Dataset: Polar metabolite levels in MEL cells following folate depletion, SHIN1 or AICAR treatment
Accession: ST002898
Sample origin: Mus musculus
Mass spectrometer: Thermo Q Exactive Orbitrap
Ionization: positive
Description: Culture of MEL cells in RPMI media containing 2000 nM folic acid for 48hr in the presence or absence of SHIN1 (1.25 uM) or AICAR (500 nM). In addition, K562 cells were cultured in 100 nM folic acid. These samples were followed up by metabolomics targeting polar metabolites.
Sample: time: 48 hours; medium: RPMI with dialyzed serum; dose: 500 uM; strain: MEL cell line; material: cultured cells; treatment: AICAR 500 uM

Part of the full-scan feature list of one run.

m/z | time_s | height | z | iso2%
222.098 | 328 | 7.3e5 | - | -
173.103 | 328 | 6.9e5 | - | -
199.089 | 328 | 5.1e5 | - | -
152.082 | 328 | 5.0e5 | - | -
333.141 | 328 | 2.9e5 | - | -
232.044 | 328 | 2.8e5 | - | -
270.045 | 328 | 2.6e5 | - | -
144.102 | 329 | 1.6e6 | - | -
130.063 | 329 | 1.2e6 | - | -
284.105 | 329 | 5.8e5 | - | -
91.717 | 329 | 3.4e5 | - | -
118.061 | 329 | 3.2e5 | - | -
228.162 | 329 | 3.0e5 | - | -
95.060 | 329 | 3.0e5 | - | -
287.104 | 329 | 2.6e5 | - | -
233.040 | 331 | 8.6e5 | - | -
330.080 | 331 | 8.5e5 | 1 | -
155.063 | 331 | 8.5e5 | - | -
101.035 | 331 | 5.8e5 | - | -
111.024 | 331 | 5.2e5 | - | -
232.014 | 331 | 4.4e5 | - | -
129.027 | 331 | 3.6e5 | - | -
246.061 | 331 | 3.0e5 | - | -
415.127 | 331 | 2.9e5 | - | -
81.045 | 331 | 2.9e5 | - | -
111.063 | 331 | 2.7e5 | - | -
111.052 | 332 | 1.4e6 | - | -
129.061 | 332 | 1.2e6 | - | -
243.170 | 333 | 1.0e6 | - | -
362.052 | 333 | 4.3e5 | - | -
319.046 | 333 | 3.7e5 | - | -
321.045 | 333 | 3.0e5 | - | -
175.072 | 333 | 2.8e5 | - | -
206.054 | 335 | 1.6e6 | - | -
414.143 | 335 | 7.0e5 | - | -
160.080 | 335 | 6.1e5 | - | -
232.129 | 335 | 3.6e5 | - | -
452.177 | 335 | 3.2e5 | - | -
133.099 | 335 | 3.1e5 | - | -
464.151 | 335 | 3.0e5 | - | -
184.072 | 336 | 2.2e6 | - | -
166.061 | 336 | 1.3e6 | - | -
259.115 | 336 | 1.1e6 | - | -
111.060 | 336 | 7.9e5 | - | -
137.035 | 336 | 6.6e5 | - | -
132.107 | 336 | 4.5e5 | - | -
170.045 | 336 | 3.5e5 | - | -
115.123 | 336 | 2.9e5 | - | -
262.112 | 336 | 2.9e5 | - | -
111.087 | 336 | 2.6e5 | - | -
272.124 | 336 | 2.6e5 | - | -
128.046 | 338 | 2.0e6 | - | -
223.083 | 338 | 1.6e6 | - | -
138.116 | 338 | 1.4e6 | - | -
155.045 | 338 | 7.9e5 | - | -
224.067 | 338 | 6.7e5 | - | -
285.100 | 338 | 4.8e5 | - | -
161.083 | 338 | 4.0e5 | - | -
208.082 | 338 | 2.7e5 | - | -
387.132 | 338 | 2.6e5 | - | -
136.077 | 338 | 2.6e5 | - | -
260.088 | 338 | 2.4e6 | - | -
539.183 | 338 | 7.7e5 | 1 | -
230.114 | 339 | 2.2e6 | 1 | -
241.093 | 339 | 1.6e6 | - | -
169.072 | 339 | 7.7e5 | - | -
279.159 | 339 | 5.8e5 | - | -
525.187 | 339 | 4.5e5 | - | -
104.107 | 339 | 3.7e5 | - | -
436.125 | 339 | 3.6e5 | - | -
193.090 | 339 | 3.5e5 | - | -
263.097 | 339 | 3.0e5 | - | -
291.119 | 339 | 2.9e5 | - | -
363.078 | 341 | 1.1e6 | 1 | 10
73.028 | 341 | 3.6e5 | - | -
205.072 | 341 | 3.0e5 | - | -
128.059 | 341 | 2.8e5 | - | -
706.538 | 341 | 2.5e5 | - | -
297.060 | 341 | 1.0e6 | - | -
275.099 | 342 | 2.4e6 | - | -
518.204 | 342 | 8.9e5 | - | -
152.046 | 342 | 7.7e5 | - | -
214.069 | 342 | 4.2e5 | - | -
259.215 | 342 | 3.9e5 | - | -
216.098 | 342 | 3.4e5 | - | -
259.126 | 342 | 3.4e5 | - | -
172.133 | 342 | 2.9e5 | - | -
362.081 | 342 | 2.7e5 | - | -
133.050 | 342 | 2.7e5 | - | -
261.091 | 342 | 2.6e5 | - | -
288.119 | 342 | 3.2e5 | - | -
378.187 | 342 | 2.6e5 | - | -
171.124 | 343 | 2.1e6 | - | -
338.342 | 343 | 1.7e6 | - | -
470.192 | 343 | 8.6e5 | - | -
146.045 | 343 | 6.0e5 | - | -
290.135 | 343 | 2.8e5 | - | -
189.051 | 343 | 2.7e5 | - | -
211.072 | 345 | 5.4e5 | - | -
233.113 | 348 | 2.1e6 | - | -
185.165 | 348 | 1.5e6 | 1 | -
275.124 | 348 | 1.1e6 | - | -
76.076 | 348 | 3.0e5 | - | -
199.181 | 349 | 1.4e6 | - | -
276.196 | 349 | 6.1e5 | - | -
190.071 | 349 | 5.6e5 | - | -
228.196 | 351 | 1.1e6 | - | -
103.050 | 351 | 7.9e5 | - | -
217.119 | 351 | 6.8e5 | - | -
408.114 | 351 | 4.8e5 | - | -
114.055 | 351 | 4.2e5 | - | -
112.051 | 351 | 3.4e5 | - | -
172.072 | 351 | 3.2e5 | - | -
218.066 | 351 | 2.9e5 | - | -
431.152 | 351 | 4.6e5 | 1 | -
186.076 | 352 | 2.1e6 | - | -
116.071 | 352 | 1.1e6 | - | -
203.067 | 352 | 6.1e5 | - | -
240.072 | 352 | 5.8e5 | - | -
339.345 | 352 | 4.5e5 | - | -
214.071 | 352 | 4.1e5 | - | -
286.140 | 352 | 3.0e5 | - | -
168.066 | 352 | 2.5e5 | - | -
130.087 | 354 | 3.6e5 | - | -
334.125 | 354 | 4.4e5 | - | -
311.168 | 355 | 1.6e6 | - | -
163.080 | 355 | 1.2e6 | 1 | -
272.075 | 355 | 3.0e5 | - | -
195.038 | 356 | 1.9e6 | - | -
190.083 | 356 | 1.0e6 | - | -
216.114 | 356 | 7.3e5 | - | -
158.045 | 356 | 5.5e5 | - | -
367.087 | 356 | 5.3e5 | 1 | 4
334.161 | 356 | 4.6e5 | 1 | -
211.012 | 356 | 3.4e5 | - | -
370.234 | 357 | 7.9e5 | - | -
300.121 | 357 | 6.2e5 | - | -
305.154 | 357 | 4.7e5 | 1 | -
150.058 | 358 | 4.0e5 | - | -
132.106 | 358 | 3.1e5 | - | -
145.050 | 359 | 7.4e5 | - | -
186.088 | 359 | 2.8e5 | - | -
280.103 | 361 | 1.1e6 | - | -
201.095 | 361 | 4.9e5 | - | -
377.251 | 361 | 3.5e5 | - | -
463.119 | 361 | 2.7e5 | 1 | -
263.076 | 362 | 1.6e6 | - | -
157.109 | 362 | 5.1e5 | - | -
292.074 | 362 | 2.8e5 | - | -
469.437 | 363 | 2.6e5 | - | -
307.044 | 364 | 8.4e5 | - | -
400.183 | 364 | 3.0e5 | - | -
559.151 | 364 | 2.7e5 | - | -
200.067 | 364 | 2.6e5 | - | -
291.070 | 364 | 2.3e6 | - | -
394.171 | 365 | 2.6e5 | - | -
217.082 | 367 | 2.3e6 | - | -
172.108 | 367 | 1.1e6 | - | -
227.103 | 367 | 8.8e5 | - | -
176.092 | 367 | 8.4e5 | - | -
186.040 | 367 | 5.4e5 | - | -
132.108 | 367 | 4.1e5 | - | -
325.122 | 367 | 3.6e5 | - | -
119.090 | 367 | 2.9e5 | - | -
296.124 | 367 | 2.7e5 | - | -
184.108 | 368 | 3.3e5 | - | -
138.043 | 368 | 2.6e5 | - | -
308.117 | 368 | 5.9e5 | 1 | -
142.098 | 369 | 2.5e6 | - | -
245.113 | 369 | 8.1e5 | - | -
210.061 | 369 | 5.9e5 | - | -
245.066 | 369 | 4.8e5 | - | -
406.157 | 369 | 3.9e5 | 1 | -
260.096 | 369 | 2.9e5 | - | -
331.114 | 372 | 4.2e5 | - | -
473.178 | 372 | 3.1e5 | - | -
227.067 | 372 | 2.6e5 | - | -
131.082 | 374 | 2.4e6 | - | -
192.051 | 374 | 1.7e6 | 1 | -
282.120 | 374 | 1.2e6 | 1 | -
172.080 | 374 | 6.9e5 | - | -
184.025 | 374 | 5.9e5 | - | -
207.061 | 374 | 5.7e5 | - | -
174.059 | 374 | 5.6e5 | - | -
303.130 | 374 | 3.0e5 | 1 | -
276.119 | 374 | 3.8e5 | - | -
157.061 | 375 | 9.4e5 | - | -
278.107 | 375 | 4.0e5 | - | -
121.069 | 377 | 1.4e6 | - | -
293.118 | 377 | 3.7e5 | - | -
201.135 | 378 | 1.6e6 | - | -
90.055 | 378 | 1.1e6 | - | -
286.140 | 378 | 7.0e5 | - | -
114.075 | 378 | 3.8e5 | - | -
118.123 | 378 | 2.6e5 | - | -
141.066 | 380 | 1.8e6 | - | -
119.082 | 380 | 1.5e6 | - | -
90.092 | 380 | 6.3e5 | - | -
107.061 | 380 | 4.1e5 | - | -
228.103 | 380 | 3.7e5 | - | -
